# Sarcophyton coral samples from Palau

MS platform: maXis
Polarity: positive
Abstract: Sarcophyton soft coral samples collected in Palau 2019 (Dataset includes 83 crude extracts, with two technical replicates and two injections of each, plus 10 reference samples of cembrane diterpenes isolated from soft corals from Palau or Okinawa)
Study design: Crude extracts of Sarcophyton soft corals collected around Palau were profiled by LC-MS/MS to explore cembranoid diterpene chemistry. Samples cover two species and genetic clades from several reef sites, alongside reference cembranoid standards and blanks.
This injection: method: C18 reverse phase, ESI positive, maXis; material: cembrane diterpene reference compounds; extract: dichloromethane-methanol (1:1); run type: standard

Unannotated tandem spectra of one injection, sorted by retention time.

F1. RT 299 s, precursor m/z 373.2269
HIGH, >50%:
327.2196
MID, 10-50%:
107.0533, 328.2207, 371.2096, 373.2239
LOW, <10%:
121.0745, 123.0870, 133.0744, 157.0837, 159.0943, 161.1090, 273.1322, 285.1303, 371.1679

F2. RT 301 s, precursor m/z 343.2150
HIGH, >50%:
343.2137
MID, 10-50%:
119.0566, 133.0733, 283.1552, 311.1867, 341.1974
LOW, <10%:
105.0386, 107.0557, 135.0914, 149.0320, 173.1110, 243.1182, 243.1564, 285.1720

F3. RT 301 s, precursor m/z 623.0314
HIGH, >50%:
540.0040, 623.0323
MID, 10-50%:
393.9631, 413.9711, 455.9832, 475.9900, 477.9862, 541.0062, 558.0152
LOW, <10%:
289.9315, 290.9145, 331.9431, 351.9505, 415.9656

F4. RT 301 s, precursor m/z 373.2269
HIGH, >50%:
327.2186, 373.2269
MID, 10-50%:
123.0534, 255.2166, 301.1653, 328.2225, 371.2099
LOW, <10%:
107.0587, 137.0717, 145.0736, 147.0922, 175.0904, 244.9675, 256.2264

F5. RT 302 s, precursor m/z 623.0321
HIGH, >50%:
540.0037, 623.0319
MID, 10-50%:
393.9645, 413.9720, 455.9832, 475.9896, 477.9859, 558.0162
LOW, <10%:
289.9308, 331.9428, 351.9508, 415.9665, 457.9806, 541.0049

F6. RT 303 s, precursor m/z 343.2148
HIGH, >50%:
341.1996, 343.2149
MID, 10-50%:
285.1702
LOW, <10%:
95.0523, 107.0535, 135.0868, 147.0921, 149.0712, 159.0932, 163.0869, 173.1107, 267.1960, 283.1542, 311.1864

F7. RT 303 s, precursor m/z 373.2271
HIGH, >50%:
327.2175
MID, 10-50%:
301.1655, 328.2205, 371.2112, 373.2289
LOW, <10%:
133.0732, 144.0720, 149.0736, 247.9128, 255.2186, 273.1299, 300.1638, 311.1454, 371.1709

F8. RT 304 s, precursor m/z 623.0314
HIGH, >50%:
540.0045, 623.0324
MID, 10-50%:
331.9432, 393.9648, 413.9720, 415.9662, 455.9833, 475.9906, 477.9854, 558.0157
LOW, <10%:
289.9310, 351.9521, 457.9794, 541.0060

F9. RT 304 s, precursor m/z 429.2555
HIGH, >50%:
327.2192
MID, 10-50%:
124.9934, 328.2231
LOW, <10%:
429.2550

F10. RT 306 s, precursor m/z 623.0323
HIGH, >50%:
540.0043, 623.0324
MID, 10-50%:
393.9638, 455.9844, 475.9893, 477.9851, 558.0142
LOW, <10%:
289.9298, 331.9441, 351.9522, 413.9709, 415.9665, 457.9803, 541.0069

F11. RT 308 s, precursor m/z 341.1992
HIGH, >50%:
341.1997
MID, 10-50%:
285.1633, 323.1897, 339.1811
LOW, <10%:
105.0383, 119.0560, 135.0890, 137.0706, 147.0925, 159.0910, 286.1761, 299.1826, 324.1859

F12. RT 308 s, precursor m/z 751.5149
HIGH, >50%:
327.2193
MID, 10-50%:
328.2227, 387.2431
LOW, <10%:
329.2249, 388.2462

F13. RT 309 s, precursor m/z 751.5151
HIGH, >50%:
327.2195
MID, 10-50%:
328.2227, 387.2435
LOW, <10%:
329.2254, 388.2473

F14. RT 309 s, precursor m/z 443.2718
HIGH, >50%:
327.2188
MID, 10-50%:
139.0108, 328.2240

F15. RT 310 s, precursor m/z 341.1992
HIGH, >50%:
341.1988
MID, 10-50%:
285.1687, 299.1835, 339.1793
LOW, <10%:
105.0425, 107.0544, 148.0629, 159.0948, 162.9761, 193.0385, 197.1118, 218.8997, 236.9101, 313.2084

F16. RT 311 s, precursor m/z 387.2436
HIGH, >50%:
327.2189
MID, 10-50%:
328.2245
LOW, <10%:
93.0369, 95.0525, 137.0707, 143.0604, 147.0909, 149.1095, 175.0918, 240.8970, 329.2205, 357.1919, 359.1427, 385.2572

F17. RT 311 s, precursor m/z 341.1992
HIGH, >50%:
341.2005
MID, 10-50%:
285.1696, 299.1906
LOW, <10%:
90.9410, 119.0579, 121.0745, 145.0719, 149.0286, 161.1095, 165.0694, 187.1249, 209.1117, 300.1918, 339.1827

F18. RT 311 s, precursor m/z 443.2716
HIGH, >50%:
327.2203
MID, 10-50%:
139.0111, 140.0427, 145.0760, 328.2185
LOW, <10%:
131.0585, 195.0324, 232.0520, 250.9269, 312.9902, 383.2095, 419.1711, 441.2545, 443.2742

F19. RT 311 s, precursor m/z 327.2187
HIGH, >50%:
327.2198
LOW, <10%:
93.0363, 107.0562, 109.0710, 123.0145, 123.0516, 131.0598, 159.0921, 173.1064, 199.0993, 213.1447, 222.8851, 232.9469, 269.2062

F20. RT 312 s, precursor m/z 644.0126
HIGH, >50%:
327.2191
MID, 10-50%:
328.2229, 341.1997
LOW, <10%:
339.1822, 342.2011, 343.2125

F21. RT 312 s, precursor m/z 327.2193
HIGH, >50%:
327.2193
LOW, <10%:
119.0565, 131.0593, 145.0777, 147.0929, 157.0773, 171.0954, 173.1088, 185.1102, 187.1271, 199.1282, 227.1639, 269.2118, 310.2417

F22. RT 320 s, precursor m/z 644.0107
HIGH, >50%:
327.2187, 341.1990
MID, 10-50%:
325.2037, 328.2198, 339.1801, 342.2025, 343.2137
LOW, <10%:
162.0784, 326.2050, 327.1769, 329.2381, 344.2213, 641.3720, 644.0103

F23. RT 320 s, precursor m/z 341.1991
HIGH, >50%:
341.1989
LOW, <10%:
93.0379, 95.0565, 105.0390, 144.0683, 145.0776, 149.0701, 149.1087, 159.0937, 161.0708, 187.0900, 227.0611, 282.2007, 339.1805

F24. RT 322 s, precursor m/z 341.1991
HIGH, >50%:
341.1987
LOW, <10%:
95.0188, 109.0708, 119.0552, 135.0885, 137.0703, 147.0174, 159.0910, 169.0824, 177.0700, 199.1258, 323.1882, 325.2121, 339.1866

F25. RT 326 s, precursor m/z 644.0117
HIGH, >50%:
325.2035, 327.2185, 341.1998, 343.2153
MID, 10-50%:
329.2037, 329.2320, 339.1817, 340.1876, 342.2026, 357.1909, 641.3909, 644.0123
LOW, <10%:
183.0829, 328.2244

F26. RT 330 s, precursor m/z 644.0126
HIGH, >50%:
327.2193, 341.1986
MID, 10-50%:
325.2028, 327.1803, 328.2287, 342.2024, 343.2146, 344.2155, 644.0099
LOW, <10%:
123.0519, 158.9384, 159.0962, 323.1899, 339.1582

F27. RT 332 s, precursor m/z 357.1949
HIGH, >50%:
299.1511, 355.1794, 355.2173, 357.1937
MID, 10-50%:
91.0220, 107.0551, 133.0730, 161.1053, 171.0938, 215.1235, 217.1397, 300.1678, 343.1846, 344.1864

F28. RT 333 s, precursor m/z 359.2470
HIGH, >50%:
359.2470
MID, 10-50%:
357.1934, 357.2311
LOW, <10%:
107.0576, 133.0753, 135.0899, 143.0623, 145.0779, 189.0226, 301.1659, 339.1845, 341.1974, 343.1856, 344.1915

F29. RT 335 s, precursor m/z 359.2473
HIGH, >50%:
359.2474
MID, 10-50%:
357.1986
LOW, <10%:
119.0604, 135.0904, 137.0671, 159.0946, 178.8704, 185.1126, 199.0974, 209.1141, 215.0779, 260.1532, 343.1806, 344.1842

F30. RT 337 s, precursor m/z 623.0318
HIGH, >50%:
540.0041, 623.0317
MID, 10-50%:
393.9631, 455.9838, 475.9911, 477.9850, 558.0150
LOW, <10%:
289.9320, 331.9437, 351.9509, 413.9710, 415.9671, 457.9790, 541.0051

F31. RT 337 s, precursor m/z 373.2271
HIGH, >50%:
373.2257
MID, 10-50%:
371.2050
LOW, <10%:
67.9112, 121.0720, 124.9608, 135.0887, 147.0910, 159.0931, 212.8556, 245.0537, 309.9451, 313.1711, 325.2068, 355.9465

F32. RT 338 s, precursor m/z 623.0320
HIGH, >50%:
540.0048, 623.0324
MID, 10-50%:
393.9642, 413.9712, 415.9671, 455.9834, 475.9902, 477.9865, 541.0072, 558.0157
LOW, <10%:
289.9296, 331.9446, 351.9514, 457.9785

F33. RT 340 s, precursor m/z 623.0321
HIGH, >50%:
540.0042, 623.0318
MID, 10-50%:
393.9641, 413.9698, 415.9673, 455.9826, 475.9907, 477.9862, 558.0151
LOW, <10%:
289.9301, 331.9445, 351.9525, 457.9789, 541.0059

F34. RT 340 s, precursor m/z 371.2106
HIGH, >50%:
371.2098
MID, 10-50%:
188.8984, 206.9118, 339.1836, 369.1964
LOW, <10%:
107.0537, 121.0723, 145.0771, 195.1030, 203.0851, 205.0331, 207.0465, 224.9184, 327.2157

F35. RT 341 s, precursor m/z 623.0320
HIGH, >50%:
540.0041, 623.0315
MID, 10-50%:
393.9618, 413.9709, 415.9663, 455.9839, 475.9901, 477.9850, 558.0155
LOW, <10%:
289.9318, 331.9436, 351.9507, 457.9803, 541.0062

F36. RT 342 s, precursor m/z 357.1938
HIGH, >50%:
90.9436, 355.1769
MID, 10-50%:
81.0022, 84.9256, 95.0195, 137.0713, 144.9654, 145.0763, 148.0916, 151.0462, 159.0902, 281.1794, 327.2214, 341.1982

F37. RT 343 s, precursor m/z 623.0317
HIGH, >50%:
540.0042, 623.0320
MID, 10-50%:
331.9436, 393.9646, 413.9703, 415.9677, 455.9838, 475.9897, 477.9868, 541.0057, 558.0151
LOW, <10%:
289.9309, 351.9515, 457.9792

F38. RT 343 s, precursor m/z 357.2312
HIGH, >50%:
357.2313
LOW, <10%:
90.9441, 107.0562, 119.0577, 125.0316, 147.0905, 163.0550, 196.8843, 325.2020, 327.2206, 329.1944, 341.2096, 355.1776, 355.2146

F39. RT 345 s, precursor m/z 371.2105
HIGH, >50%:
371.2115
MID, 10-50%:
339.1818
LOW, <10%:
93.0386, 135.0880, 148.0579, 149.0709, 188.9018, 224.9243, 271.9212, 295.0987, 340.1937, 341.1693, 341.1968, 369.1955

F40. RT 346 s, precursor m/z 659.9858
HIGH, >50%:
341.2003
MID, 10-50%:
342.2024, 343.2116, 344.2164
LOW, <10%:
133.0724, 231.1196, 327.2210, 339.1868, 345.2274, 353.1562, 357.1462, 357.1961, 357.2292, 359.2509

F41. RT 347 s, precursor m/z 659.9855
HIGH, >50%:
341.1982
MID, 10-50%:
342.2014, 343.2119
LOW, <10%:
179.0457, 184.0593, 187.0925, 327.2188, 339.1871, 340.1855, 344.2158, 355.1293, 357.2296, 359.2060, 657.4040

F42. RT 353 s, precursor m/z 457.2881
HIGH, >50%:
327.2197
MID, 10-50%:
153.0283, 328.2246
LOW, <10%:
209.0583, 259.1525, 329.2235, 373.2121, 375.1727, 455.2779

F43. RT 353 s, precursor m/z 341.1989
HIGH, >50%:
341.1982
MID, 10-50%:
313.2006, 339.1831
LOW, <10%:
111.0538, 119.0568, 121.0755, 123.0842, 125.0677, 133.0733, 144.9644, 156.9933, 188.8996, 225.0795, 231.1180

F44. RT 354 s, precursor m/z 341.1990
HIGH, >50%:
341.1977
MID, 10-50%:
231.1177, 313.2030
LOW, <10%:
91.0252, 93.0356, 98.9540, 107.0546, 147.0911, 161.0725, 171.0936, 175.1222, 179.0886, 232.1266, 339.1818

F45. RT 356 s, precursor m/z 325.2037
HIGH, >50%:
325.2036
MID, 10-50%:
282.3032
LOW, <10%:
84.9260, 85.0691, 109.0326, 109.0689, 112.0473, 145.0742, 163.0873, 173.0727, 194.8826, 197.0634, 204.8746, 267.1208

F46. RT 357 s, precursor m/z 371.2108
HIGH, >50%:
339.1838, 371.2111
MID, 10-50%:
369.1943
LOW, <10%:
97.0697, 109.0728, 119.0561, 147.0883, 165.1083, 188.9003, 206.9088, 224.9221, 284.9923, 331.9508, 341.1956

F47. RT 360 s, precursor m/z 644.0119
HIGH, >50%:
327.2187
MID, 10-50%:
325.2021, 328.2235, 339.1808, 341.1980, 343.2130, 644.0082
LOW, <10%:
311.1544, 326.2024, 329.2296, 337.1478, 342.2025, 641.4116, 642.3741

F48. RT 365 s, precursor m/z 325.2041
HIGH, >50%:
325.2033
LOW, <10%:
109.0718, 119.0565, 121.0378, 151.0146, 160.8967, 204.8733, 206.8713, 213.1480, 240.8925, 261.1255, 265.0939, 269.1119, 283.3065

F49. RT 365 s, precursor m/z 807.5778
HIGH, >50%:
327.2195
MID, 10-50%:
328.2225, 415.2761, 416.2792
LOW, <10%:
329.2258

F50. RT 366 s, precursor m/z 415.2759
HIGH, >50%:
327.2195
MID, 10-50%:
328.2229, 413.2643
LOW, <10%:
69.0317, 79.0191, 80.9162, 93.0363, 107.0550, 119.0565, 135.0881, 327.1582, 327.6798, 359.2417, 415.2803

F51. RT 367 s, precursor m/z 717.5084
HIGH, >50%:
327.2202
MID, 10-50%:
325.2067, 328.2227, 413.2566, 415.2773
LOW, <10%:
123.0140, 235.1187, 341.1648, 343.2189, 357.1988, 383.2423, 411.2199, 673.4087, 715.4624

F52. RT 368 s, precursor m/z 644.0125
HIGH, >50%:
327.2191
MID, 10-50%:
325.2033, 326.2067, 328.2246, 337.1593, 339.1832, 341.1969, 342.2008, 343.2108, 644.0185
LOW, <10%:
261.1315, 339.1330, 341.2357, 345.1911

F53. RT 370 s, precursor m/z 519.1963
HIGH, >50%:
519.1966
MID, 10-50%:
371.1751
LOW, <10%:
289.0937, 372.1785, 373.1814

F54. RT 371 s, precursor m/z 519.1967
HIGH, >50%:
519.1958
MID, 10-50%:
371.1755
LOW, <10%:
271.0793, 289.0936, 353.1674, 372.1785, 373.1743

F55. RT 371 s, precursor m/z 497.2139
HIGH, >50%:
148.9979
MID, 10-50%:
83.0515, 101.0658
LOW, <10%:
145.0772, 188.8972, 193.0621, 195.0095, 197.0584, 295.1472, 327.2190, 331.0177, 336.8757, 351.0170, 495.2942

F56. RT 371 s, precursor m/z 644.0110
HIGH, >50%:
325.2043
MID, 10-50%:
326.2078, 327.2205, 341.1986, 343.2126, 644.0075
LOW, <10%:
304.9019, 313.1980, 328.2207, 337.1554, 339.1815, 343.1822, 344.2182, 641.3997

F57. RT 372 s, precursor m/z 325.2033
HIGH, >50%:
325.2037
MID, 10-50%:
240.8925
LOW, <10%:
95.0169, 105.0400, 135.0792, 148.0356, 151.0842, 154.0707, 159.0003, 159.0939, 178.9085, 189.1429, 222.8813, 323.1362

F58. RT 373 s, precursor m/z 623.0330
HIGH, >50%:
540.0034, 623.0315
MID, 10-50%:
393.9643, 413.9716, 415.9659, 455.9815, 475.9915, 477.9859, 558.0154
LOW, <10%:
289.9310, 331.9435, 351.9516, 457.9793, 541.0056

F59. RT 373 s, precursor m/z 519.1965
HIGH, >50%:
519.1950
MID, 10-50%:
371.1701, 517.3641
LOW, <10%:
107.0189, 137.0748, 223.0317, 226.0610, 282.8483, 365.1588, 372.1770, 373.1648, 374.1843, 389.8821

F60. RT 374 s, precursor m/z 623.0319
HIGH, >50%:
540.0041, 623.0322
MID, 10-50%:
393.9636, 413.9714, 415.9686, 455.9832, 475.9886, 477.9854, 558.0154
LOW, <10%:
289.9292, 331.9443, 351.9508, 457.9794, 541.0070

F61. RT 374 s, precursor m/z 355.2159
HIGH, >50%:
355.2146
LOW, <10%:
123.0505, 162.9811, 167.0159, 171.0993, 173.1123, 175.0886, 181.0631, 193.0352, 203.0886, 220.9169, 223.1114, 230.1218, 353.2688

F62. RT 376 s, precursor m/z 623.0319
HIGH, >50%:
540.0045, 623.0320
MID, 10-50%:
331.9423, 393.9633, 413.9706, 455.9826, 475.9894, 477.9855, 541.0061, 558.0142
LOW, <10%:
289.9310, 351.9502, 415.9660, 478.9861

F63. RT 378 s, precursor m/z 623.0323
HIGH, >50%:
540.0044, 623.0315
MID, 10-50%:
393.9633, 413.9698, 415.9662, 455.9828, 475.9896, 477.9856, 558.0145
LOW, <10%:
289.9298, 331.9441, 351.9511, 478.9818, 541.0084

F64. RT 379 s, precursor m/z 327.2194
HIGH, >50%:
327.2195
MID, 10-50%:
147.0939, 204.8699
LOW, <10%:
111.0539, 144.9675, 145.0740, 162.8937, 167.0206, 191.0858, 199.1315, 251.0855, 325.2032

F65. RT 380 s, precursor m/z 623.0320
HIGH, >50%:
540.0040, 623.0325
MID, 10-50%:
393.9654, 455.9839, 475.9915, 477.9857, 558.0162
LOW, <10%:
289.9311, 331.9442, 351.9540, 413.9716, 415.9661, 457.9799, 541.0070

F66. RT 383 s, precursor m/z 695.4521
HIGH, >50%:
391.2020, 693.4326, 695.4518
MID, 10-50%:
177.0682, 329.1982, 343.2169, 357.1992, 359.2126, 375.2083, 377.2177, 389.1890, 390.1956, 392.2064, 692.4103

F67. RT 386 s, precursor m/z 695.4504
HIGH, >50%:
389.1841, 391.2001, 693.4370, 695.4512
MID, 10-50%:
329.1975, 341.2008, 343.2158, 357.1922, 359.2106, 373.1971, 375.2036, 392.2046, 393.1848, 692.4324

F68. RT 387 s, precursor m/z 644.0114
HIGH, >50%:
325.2036, 327.2197
MID, 10-50%:
326.2069, 328.2218, 337.1506, 339.1857, 341.1999, 343.2133, 644.0129
LOW, <10%:
107.0562, 323.1384, 337.1198, 342.2079, 502.4910

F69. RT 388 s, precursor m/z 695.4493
HIGH, >50%:
389.1888, 391.2023, 693.4363, 695.4485
MID, 10-50%:
327.2191, 329.1971, 343.2126, 357.1937, 359.2089, 371.1768, 373.1905, 375.2062, 392.2047, 393.1833

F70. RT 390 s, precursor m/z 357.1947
HIGH, >50%:
357.1948
MID, 10-50%:
105.0378, 188.8993, 327.2188, 355.1791, 355.2142
LOW, <10%:
79.0205, 119.0565, 149.0339, 178.8689, 220.9184, 245.0551, 329.2353, 355.2824

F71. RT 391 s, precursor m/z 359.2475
HIGH, >50%:
359.2467
MID, 10-50%:
357.1946
LOW, <10%:
109.0322, 117.0433, 121.0753, 137.0679, 145.0774, 161.1084, 165.0260, 209.0307, 243.0664, 327.2157, 329.2366, 357.2266

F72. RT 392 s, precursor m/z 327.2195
HIGH, >50%:
327.2176
MID, 10-50%:
185.1111, 325.2047
LOW, <10%:
81.0352, 145.0256, 175.0064, 186.2034, 222.8926, 240.8954, 253.0212, 325.1467

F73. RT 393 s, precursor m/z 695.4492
HIGH, >50%:
389.1858, 391.2010, 693.4311, 695.4484
MID, 10-50%:
329.1985, 359.2093, 360.2107, 373.1889, 374.1938, 375.2057, 392.2049, 393.2133, 649.4432, 692.4361

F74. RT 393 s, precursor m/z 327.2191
HIGH, >50%:
327.2184
MID, 10-50%:
84.9272, 123.0518, 142.0514, 147.0931, 171.0977, 186.2005, 325.1997
LOW, <10%:
165.0283, 173.0271, 213.1097, 240.8961

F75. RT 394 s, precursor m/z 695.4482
HIGH, >50%:
391.2023
MID, 10-50%:
329.1974, 343.2129, 375.2041, 389.1863, 390.1886, 392.2046, 393.1846, 693.4405, 695.4531
LOW, <10%:
333.1560, 347.2104, 359.2098, 373.1938

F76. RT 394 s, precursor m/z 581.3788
HIGH, >50%:
233.1345, 277.1275
MID, 10-50%:
278.1295
LOW, <10%:
234.1380, 279.1386

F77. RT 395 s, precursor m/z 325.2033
HIGH, >50%:
325.2021
MID, 10-50%:
173.8073, 186.2014, 282.3048
LOW, <10%:
162.0401, 183.0400, 204.8740, 209.0610

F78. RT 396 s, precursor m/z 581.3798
HIGH, >50%:
233.1335, 277.1270
MID, 10-50%:
278.1309
LOW, <10%:
145.0771, 156.9926, 234.1391, 235.0784, 261.1297, 279.1057, 316.8940, 327.2185, 537.3636, 579.3563, 581.3741

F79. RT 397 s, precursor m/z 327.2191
HIGH, >50%:
327.2186
LOW, <10%:
119.0617, 130.8629, 134.9838, 135.0913, 159.0908, 163.0871, 165.1065, 186.2012, 196.9261, 212.9013, 259.0418

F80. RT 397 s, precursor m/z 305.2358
HIGH, >50%:
121.0734, 175.1260
MID, 10-50%:
93.0362, 105.0400, 107.0555, 109.0718, 119.0573, 133.0737, 135.0890, 145.0743, 147.0938, 159.0933, 201.1456, 285.2080

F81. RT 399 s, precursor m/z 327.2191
HIGH, >50%:
327.2202
LOW, <10%:
84.9248, 105.0394, 145.0744, 147.0913, 175.0875, 185.1122, 185.9170, 243.0782, 325.1453, 325.2024

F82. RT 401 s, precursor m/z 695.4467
HIGH, >50%:
389.1844, 391.2023, 693.4345, 695.4426
MID, 10-50%:
329.2002, 341.2008, 343.2128, 357.1945, 358.2000, 359.2080, 373.1902, 375.2055, 392.2054, 393.2199

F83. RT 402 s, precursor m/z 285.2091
HIGH, >50%:
163.0885, 175.0900
MID, 10-50%:
105.0395, 119.0565, 121.0372, 131.0592, 133.0754, 142.0522, 145.0769, 147.0917, 157.0782, 159.0925, 161.0727, 217.1411

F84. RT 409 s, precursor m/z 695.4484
HIGH, >50%:
389.1873, 391.2009, 693.4401
MID, 10-50%:
231.1196, 343.2143, 345.1973, 357.1916, 359.2092, 373.1929, 375.2060, 390.1895, 392.2046, 393.2148, 695.4515

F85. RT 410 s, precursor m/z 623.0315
HIGH, >50%:
540.0042, 623.0323
MID, 10-50%:
393.9628, 413.9718, 415.9680, 455.9831, 475.9890, 477.9855, 558.0156
LOW, <10%:
289.9309, 331.9433, 351.9532, 457.9791, 541.0071

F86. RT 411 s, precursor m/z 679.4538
HIGH, >50%:
373.1898, 375.2049, 677.4384, 679.4504
MID, 10-50%:
331.2130, 343.2152, 355.1755, 357.1960, 359.2122, 374.1947, 375.1677, 376.2073, 377.1844, 676.4272

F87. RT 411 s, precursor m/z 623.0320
HIGH, >50%:
540.0039, 623.0325
MID, 10-50%:
393.9629, 413.9706, 415.9666, 455.9821, 475.9903, 477.9849, 541.0079, 558.0150
LOW, <10%:
289.9317, 331.9437, 351.9519, 457.9806

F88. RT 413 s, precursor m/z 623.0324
HIGH, >50%:
540.0046, 623.0322
MID, 10-50%:
393.9643, 413.9720, 415.9657, 455.9832, 475.9897, 477.9862, 558.0150
LOW, <10%:
289.9320, 331.9443, 351.9504, 457.9766, 541.0094

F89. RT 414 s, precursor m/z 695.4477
HIGH, >50%:
389.1860, 391.2025, 693.4369
MID, 10-50%:
327.2210, 341.2005, 343.2204, 347.2094, 357.1982, 359.2144, 371.1757, 373.1886, 375.2102, 392.2046, 695.4473

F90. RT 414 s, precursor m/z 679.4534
HIGH, >50%:
331.2156, 375.2064, 677.4373
MID, 10-50%:
332.2188, 357.1955, 373.1918, 374.1944, 376.2122, 377.1882, 679.4509
LOW, <10%:
329.2009, 341.2011, 355.1786, 676.4259

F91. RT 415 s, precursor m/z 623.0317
HIGH, >50%:
540.0046, 623.0322
MID, 10-50%:
331.9443, 393.9646, 413.9695, 415.9663, 455.9831, 475.9901, 477.9861, 541.0060, 558.0147
LOW, <10%:
289.9328, 351.9512, 373.9574
